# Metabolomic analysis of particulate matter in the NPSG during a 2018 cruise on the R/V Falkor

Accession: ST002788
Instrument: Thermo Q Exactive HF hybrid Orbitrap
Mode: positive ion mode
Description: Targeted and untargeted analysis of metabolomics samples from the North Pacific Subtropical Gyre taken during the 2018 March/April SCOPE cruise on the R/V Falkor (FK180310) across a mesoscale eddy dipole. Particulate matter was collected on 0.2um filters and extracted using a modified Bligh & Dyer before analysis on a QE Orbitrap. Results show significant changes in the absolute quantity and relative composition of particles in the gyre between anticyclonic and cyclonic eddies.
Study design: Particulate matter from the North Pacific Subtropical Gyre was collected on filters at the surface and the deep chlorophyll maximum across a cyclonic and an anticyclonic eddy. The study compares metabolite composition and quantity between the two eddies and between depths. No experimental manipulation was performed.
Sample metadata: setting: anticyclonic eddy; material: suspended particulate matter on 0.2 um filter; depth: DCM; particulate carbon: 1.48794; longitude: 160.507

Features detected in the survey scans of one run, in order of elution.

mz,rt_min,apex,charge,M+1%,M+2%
214.108,3.74,5.1e4,-,-,-
424.254,3.74,4.9e4,-,-,-
158.027,3.74,4.2e4,-,-,-
151.098,3.74,4.2e4,-,-,-
466.265,3.74,4.1e4,-,-,-
319.195,3.79,5.9e4,-,-,-
141.114,3.80,8.3e4,-,-,-
256.264,3.80,4.9e4,-,-,-
371.168,3.80,3.9e4,-,-,-
385.221,3.82,6.3e4,-,-,-
244.191,3.82,5.6e4,-,-,-
402.249,3.82,5.3e4,-,-,-
157.170,3.82,5.3e4,-,-,-
167.118,3.82,5.0e4,-,-,-
120.033,3.83,1.2e5,-,-,-
449.089,3.83,7.7e4,-,-,-
101.080,3.83,7.5e4,-,-,-
121.030,3.83,6.9e4,-,-,-
381.189,3.83,6.6e4,-,-,-
318.228,3.83,6.3e4,-,-,-
343.212,3.83,5.4e4,-,-,-
149.133,3.85,8.2e4,-,-,-
433.094,3.85,7.4e4,-,-,-
265.143,3.85,6.6e4,-,-,-
381.231,3.85,5.4e4,-,-,-
241.004,3.85,5.3e4,-,-,-
315.301,3.85,5.1e4,-,-,-
287.185,3.85,4.2e4,-,-,-
110.072,3.86,1.9e5,-,-,-
140.082,3.86,1.7e5,-,-,-
109.076,3.86,1.7e5,-,-,-
149.096,3.86,1.5e5,-,-,-
280.264,3.86,1.3e5,-,-,-
113.071,3.86,9.6e4,-,-,-
251.164,3.86,8.9e4,-,-,-
152.082,3.86,8.8e4,-,-,-
355.174,3.86,8.8e4,-,-,-
266.223,3.86,8.0e4,-,-,-
101.071,3.86,7.8e4,-,-,-
336.326,3.86,7.8e4,-,-,-
309.168,3.86,6.7e4,-,-,-
281.174,3.86,6.7e4,-,-,-
279.159,3.86,5.9e4,-,-,-
388.233,3.86,5.9e4,-,-,-
392.264,3.86,5.2e4,-,-,-
427.231,3.86,4.9e4,-,-,-
369.227,3.86,4.2e4,-,-,-
240.142,3.88,5.9e4,-,-,-
284.149,3.88,4.9e4,-,-,-
102.034,3.91,5.6e4,-,-,-
300.181,3.92,6.1e4,-,-,-
434.275,3.92,5.6e4,-,-,-
401.216,3.92,4.3e4,-,-,-
415.194,3.94,5.6e4,-,-,-
129.066,3.94,4.4e4,-,-,-
89.108,3.98,5.1e4,-,-,-
137.107,4.01,5.3e4,-,-,-
205.122,4.01,5.0e4,-,-,-
214.107,4.01,4.8e4,-,-,-
192.102,4.03,8.7e4,-,-,-
180.096,4.03,8.0e4,-,-,-
265.143,4.03,5.6e4,-,-,-
244.118,4.03,5.3e4,-,-,-
256.264,4.03,4.6e4,-,-,-
269.100,4.03,4.3e4,-,-,-
114.067,4.04,2.0e5,-,-,-
133.084,4.04,7.9e4,-,-,-
172.133,4.04,4.3e4,-,-,-
134.090,4.07,1.3e5,-,-,-
147.984,4.07,5.7e4,-,-,-
83.050,4.09,8.6e4,-,-,-
126.092,4.09,5.1e4,-,-,-
278.196,4.09,4.8e4,-,-,-
315.301,4.09,4.5e4,-,-,-
182.109,4.11,6.8e4,-,-,-
105.045,4.11,4.7e4,-,-,-
292.212,4.11,4.6e4,-,-,-
135.097,4.12,7.3e4,-,-,-
235.132,4.12,5.2e4,-,-,-
220.154,4.12,4.8e4,-,-,-
236.149,4.12,4.3e4,-,-,-
137.046,4.14,1.1e5,-,-,-
203.092,4.14,7.0e4,-,-,-
244.191,4.14,6.1e4,-,-,-
358.880,4.14,5.5e4,-,-,-
212.136,4.14,5.1e4,-,-,-
89.108,4.14,5.0e4,-,-,-
323.147,4.14,4.7e4,-,-,-
259.154,4.15,5.8e4,-,-,-
195.081,4.15,4.6e4,-,-,-
309.168,4.17,6.0e4,-,-,-
240.142,4.18,4.5e4,-,-,-
151.098,4.18,4.1e4,-,-,-
159.117,4.20,7.4e4,-,-,-
432.259,4.20,5.4e4,-,-,-
230.175,4.20,4.5e4,-,-,-
146.118,4.21,5.0e4,-,-,-
321.211,4.21,4.3e4,-,-,-
278.211,4.23,4.7e4,-,-,-
362.181,4.23,4.7e4,-,-,-
338.181,4.23,4.5e4,-,-,-
140.107,4.24,5.3e4,-,-,-
200.128,4.24,4.4e4,-,-,-
158.118,4.26,8.5e4,-,-,-
313.144,4.26,5.6e4,-,-,-
120.081,4.27,1.4e5,-,-,-
128.107,4.27,4.7e4,-,-,-
84.045,4.27,4.6e4,-,-,-
193.086,4.27,4.4e4,-,-,-
90.056,4.32,4.8e4,-,-,-
97.102,4.33,4.2e4,-,-,-
237.159,4.35,3.6e4,-,-,-
174.137,4.38,1.2e5,-,-,-
195.027,4.38,6.2e4,-,-,-
107.050,4.38,4.8e4,-,-,-
128.131,4.40,7.2e4,-,-,-
359.206,4.41,4.8e4,-,-,-
143.049,4.41,4.6e4,-,-,-
343.212,4.43,6.3e4,-,-,-
110.072,4.44,1.4e5,-,-,-
146.093,4.44,8.7e4,-,-,-
319.195,4.44,5.4e4,-,-,-
232.191,4.44,4.8e4,-,-,-
188.092,4.44,4.7e4,-,-,-
137.107,4.44,4.4e4,-,-,-
236.149,4.44,4.1e4,-,-,-
230.175,4.46,4.9e4,-,-,-
177.133,4.46,4.6e4,-,-,-
100.025,4.47,7.8e4,-,-,-
157.122,4.47,4.5e4,-,-,-
174.022,4.49,6.0e4,-,-,-
278.212,4.49,5.6e4,-,-,-
367.173,4.49,5.2e4,-,-,-
315.301,4.49,4.9e4,-,-,-
256.154,4.49,4.8e4,-,-,-
258.170,4.50,5.1e4,-,-,-
402.249,4.50,4.9e4,-,-,-
388.232,4.50,4.9e4,-,-,-
140.143,4.50,4.8e4,-,-,-
427.231,4.50,4.7e4,-,-,-
279.159,4.50,4.5e4,-,-,-
323.186,4.50,4.4e4,-,-,-
257.101,4.52,4.5e4,-,-,-
87.056,4.53,4.8e4,-,-,-
422.275,4.55,4.8e4,-,-,-
192.123,4.58,1.0e5,-,-,-
223.169,4.58,4.7e4,-,-,-
153.077,4.58,4.3e4,-,-,-
466.265,4.58,4.0e4,-,-,-
110.105,4.60,5.2e4,-,-,-
142.086,4.60,4.8e4,-,-,-
155.082,4.61,5.4e4,-,-,-
214.107,4.61,4.4e4,-,-,-
107.967,4.63,7.8e4,-,-,-
359.168,4.63,5.8e4,-,-,-
117.103,4.63,5.5e4,-,-,-
232.191,4.63,5.0e4,-,-,-
200.128,4.63,4.7e4,-,-,-
244.191,4.64,5.8e4,-,-,-
90.056,4.64,4.6e4,-,-,-
97.102,4.64,4.3e4,-,-,-
85.077,4.66,5.5e4,-,-,-
137.133,4.67,5.5e4,-,-,-
362.181,4.69,5.0e4,-,-,-
244.118,4.69,4.2e4,-,-,-
212.140,4.72,1.0e5,-,-,-
331.175,4.72,7.6e4,-,-,-
168.150,4.72,5.4e4,-,-,-
238.108,4.72,5.3e4,-,-,-
110.105,4.72,5.1e4,-,-,-
367.211,4.72,4.5e4,-,-,-
182.118,4.72,4.5e4,-,-,-
291.164,4.72,4.3e4,-,-,-
283.283,4.73,8.9e4,-,-,-
230.175,4.73,5.9e4,-,-,-
101.071,4.73,4.7e4,-,-,-
277.199,4.75,4.3e4,-,-,-
250.080,4.78,7.9e4,-,-,-
284.295,4.78,5.3e4,-,-,-
228.098,4.80,1.0e5,-,-,-
90.056,4.80,4.8e4,-,-,-
204.079,4.81,5.9e4,-,-,-
198.113,4.84,4.8e4,-,-,-
159.028,4.86,1.2e5,-,-,-
381.189,4.86,5.2e4,-,-,-
149.082,4.86,4.8e4,-,-,-
97.102,4.87,5.1e4,-,-,-
126.092,4.87,4.5e4,-,-,-
422.275,4.89,5.7e4,-,-,-
344.206,4.89,5.6e4,-,-,-
143.049,4.89,5.3e4,-,-,-
284.149,4.89,5.3e4,-,-,-
166.046,4.89,5.2e4,-,-,-
401.216,4.89,4.7e4,-,-,-
214.108,4.89,4.4e4,-,-,-
355.211,4.89,4.1e4,-,-,-
89.108,4.90,5.2e4,-,-,-
292.212,4.90,4.3e4,-,-,-
241.003,4.92,5.1e4,-,-,-
90.055,4.94,5.3e4,-,-,-
256.155,4.95,5.6e4,-,-,-
343.212,4.95,5.4e4,-,-,-
87.056,4.95,5.2e4,-,-,-
151.112,4.97,1.8e5,-,-,-
244.118,4.97,5.5e4,-,-,-
358.880,4.97,5.2e4,-,-,-
338.181,4.97,5.1e4,-,-,-
371.206,4.97,4.9e4,-,-,-
110.069,4.98,4.6e4,-,-,-
248.186,4.98,4.4e4,-,-,-
84.045,5.00,4.1e4,-,-,-
448.254,5.01,6.3e4,-,-,-
200.128,5.01,5.5e4,-,-,-
388.233,5.01,5.3e4,-,-,-
256.264,5.01,5.3e4,-,-,-
85.029,5.01,5.2e4,-,-,-
363.221,5.01,4.1e4,-,-,-
106.066,5.03,6.3e4,-,-,-
140.079,5.03,5.2e4,-,-,-
188.092,5.03,5.2e4,-,-,-
223.169,5.03,5.1e4,-,-,-
117.103,5.06,5.1e4,-,-,-
354.212,5.07,4.6e4,-,-,-
206.139,5.09,2.2e5,-,-,-
397.184,5.09,6.3e4,-,-,-
285.030,5.11,1.1e5,-,-,-
86.097,5.11,7.2e4,-,-,-
319.195,5.11,6.3e4,-,-,-
380.875,5.11,5.5e4,-,-,-
241.003,5.11,5.0e4,-,-,-
214.108,5.11,4.8e4,-,-,-
114.055,5.11,4.6e4,-,-,-
381.189,5.11,4.4e4,-,-,-
153.127,5.12,7.7e4,-,-,-
318.900,5.12,5.5e4,-,-,-
358.222,5.12,5.0e4,-,-,-
110.105,5.12,4.6e4,-,-,-
443.226,5.12,4.4e4,-,-,-
326.056,5.15,1.4e5,-,-,-
384.109,5.15,1.4e5,-,-,-
258.134,5.17,1.2e5,-,-,-
401.216,5.17,6.4e4,-,-,-
434.275,5.17,6.4e4,-,-,-
71.050,5.17,5.5e4,-,-,-
140.107,5.17,5.0e4,-,-,-
77.073,5.20,7.9e4,-,-,-
429.005,5.21,5.9e4,-,-,-
221.154,5.23,6.2e4,-,-,-
158.101,5.23,5.8e4,-,-,-
323.186,5.23,5.0e4,-,-,-
358.880,5.23,4.6e4,-,-,-
309.168,5.24,6.6e4,-,-,-
147.080,5.24,5.8e4,-,-,-
284.149,5.24,4.6e4,-,-,-
253.180,5.26,8.9e4,-,-,-
240.142,5.26,5.5e4,-,-,-
344.207,5.26,5.5e4,-,-,-
172.116,5.26,5.4e4,-,-,-
230.175,5.26,5.0e4,-,-,-
367.211,5.26,4.8e4,-,-,-
359.206,5.29,4.8e4,-,-,-
358.222,5.29,4.6e4,-,-,-
363.221,5.30,4.4e4,-,-,-
278.196,5.33,5.6e4,-,-,-
236.149,5.33,5.6e4,-,-,-
84.056,5.35,4.5e4,-,-,-
310.310,5.37,6.6e4,-,-,-
223.097,5.37,5.9e4,-,-,-
367.173,5.37,5.6e4,-,-,-
233.090,5.38,1.7e5,-,-,-
396.223,5.38,6.4e4,-,-,-
402.249,5.38,6.3e4,-,-,-
189.124,5.38,6.1e4,-,-,-
434.275,5.38,5.9e4,-,-,-
232.191,5.38,5.8e4,-,-,-
107.050,5.38,5.6e4,-,-,-
313.143,5.38,5.4e4,-,-,-
130.050,5.38,5.3e4,-,-,-
229.144,5.40,2.0e5,-,-,-
116.052,5.40,1.9e5,-,-,-
184.064,5.40,1.9e5,-,-,-
255.122,5.40,1.9e5,-,-,-
274.165,5.40,1.8e5,-,-,-
292.139,5.40,1.0e5,-,-,-
134.033,5.40,7.9e4,-,-,-
161.133,5.40,7.3e4,-,-,-
100.025,5.40,7.0e4,-,-,-
220.118,5.40,6.2e4,-,-,-
157.170,5.40,5.9e4,-,-,-
184.097,5.40,5.8e4,-,-,-
158.027,5.40,5.7e4,-,-,-
205.122,5.40,5.6e4,-,-,-
71.050,5.40,5.5e4,-,-,-
235.133,5.40,5.2e4,-,-,-
85.029,5.40,4.7e4,-,-,-
315.301,5.40,4.7e4,-,-,-
381.189,5.40,4.6e4,-,-,-
197.154,5.41,1.2e5,-,-,-
225.149,5.41,1.0e5,-,-,-
316.176,5.41,9.8e4,-,-,-
199.133,5.41,9.7e4,-,-,-
360.201,5.41,9.5e4,-,-,-
383.205,5.41,9.1e4,-,-,-
231.123,5.41,8.7e4,-,-,-
317.160,5.41,7.2e4,-,-,-
424.254,5.41,6.4e4,-,-,-
240.142,5.41,5.3e4,-,-,-
415.194,5.43,5.0e4,-,-,-
147.984,5.44,5.9e4,-,-,-
166.046,5.44,5.5e4,-,-,-
99.081,5.46,2.1e5,-,-,-
119.992,5.46,9.8e4,-,-,-
173.081,5.46,6.9e4,-,-,-
214.108,5.46,5.8e4,-,-,-
343.211,5.46,4.9e4,-,-,-
170.089,5.47,1.2e5,-,-,-
147.117,5.47,1.1e5,-,-,-
85.065,5.47,9.1e4,-,-,-
165.128,5.47,8.9e4,-,-,-
182.118,5.47,6.7e4,-,-,-
300.181,5.47,6.2e4,-,-,-
209.117,5.49,1.8e5,-,-,-
174.113,5.49,1.7e5,-,-,-
255.159,5.49,1.6e5,-,-,-
301.165,5.49,1.5e5,-,-,-
154.123,5.49,1.1e5,-,-,-
209.154,5.49,8.8e4,-,-,-
295.190,5.49,7.9e4,-,-,-
207.138,5.49,7.9e4,-,-,-
167.118,5.49,5.9e4,-,-,-
233.915,5.50,2.3e5,-,-,-
213.149,5.50,1.7e5,-,-,-
267.159,5.50,1.6e5,-,-,-
394.244,5.50,1.2e5,-,-,-
239.164,5.50,1.0e5,-,-,-
183.138,5.50,1.0e5,-,-,-
227.212,5.50,9.5e4,-,-,-
332.170,5.50,9.1e4,-,-,-
113.096,5.50,9.1e4,-,-,-
299.185,5.50,7.7e4,-,-,-
358.880,5.50,7.1e4,-,-,-
265.143,5.50,6.6e4,-,-,-
339.180,5.50,6.5e4,-,-,-
345.190,5.50,6.5e4,-,-,-
137.133,5.50,6.5e4,-,-,-
223.096,5.50,6.2e4,-,-,-
369.227,5.50,5.6e4,-,-,-
299.148,5.52,1.5e5,-,-,-
95.025,5.52,1.5e5,-,-,-
151.087,5.52,1.5e5,-,-,-
368.228,5.52,9.7e4,-,-,-
330.191,5.52,7.0e4,-,-,-
296.918,5.52,5.8e4,-,-,-
273.170,5.53,8.0e4,-,-,-
272.186,5.53,7.9e4,-,-,-
448.254,5.53,7.0e4,-,-,-
139.086,5.53,6.8e4,-,-,-
406.207,5.53,6.2e4,-,-,-
218.103,5.55,6.1e4,-,-,-
165.988,5.55,5.6e4,-,-,-
137.107,5.55,5.3e4,-,-,-
278.211,5.55,4.8e4,-,-,-
257.138,5.56,1.8e5,-,-,-
214.144,5.56,9.9e4,-,-,-
418.244,5.56,9.0e4,-,-,-
243.159,5.56,7.5e4,-,-,-
222.149,5.56,6.8e4,-,-,-
358.222,5.56,6.2e4,-,-,-
310.186,5.58,7.8e4,-,-,-
93.041,5.58,7.6e4,-,-,-
297.131,5.59,1.1e5,-,-,-
210.113,5.59,1.0e5,-,-,-
86.097,5.59,8.7e4,-,-,-
221.117,5.59,7.4e4,-,-,-
149.060,5.59,6.6e4,-,-,-
87.094,5.61,1.7e5,-,-,-
287.148,5.61,1.2e5,-,-,-
315.180,5.61,1.0e5,-,-,-
242.150,5.61,9.6e4,-,-,-
329.196,5.61,8.4e4,-,-,-
450.270,5.61,7.9e4,-,-,-
432.259,5.61,7.9e4,-,-,-
313.143,5.61,7.2e4,-,-,-
318.900,5.61,7.0e4,-,-,-
466.265,5.61,6.3e4,-,-,-
292.212,5.61,6.0e4,-,-,-
85.029,5.61,5.9e4,-,-,-
195.102,5.63,1.5e5,-,-,-
302.160,5.63,1.1e5,-,-,-
151.148,5.63,1.0e5,-,-,-
229.107,5.63,9.2e4,-,-,-
177.091,5.63,8.7e4,-,-,-
167.143,5.63,8.2e4,-,-,-
259.118,5.63,8.1e4,-,-,-
275.149,5.63,7.9e4,-,-,-
227.090,5.63,7.6e4,-,-,-
172.133,5.63,6.8e4,-,-,-
415.194,5.63,6.4e4,-,-,-
258.170,5.63,6.3e4,-,-,-
110.105,5.63,5.9e4,-,-,-
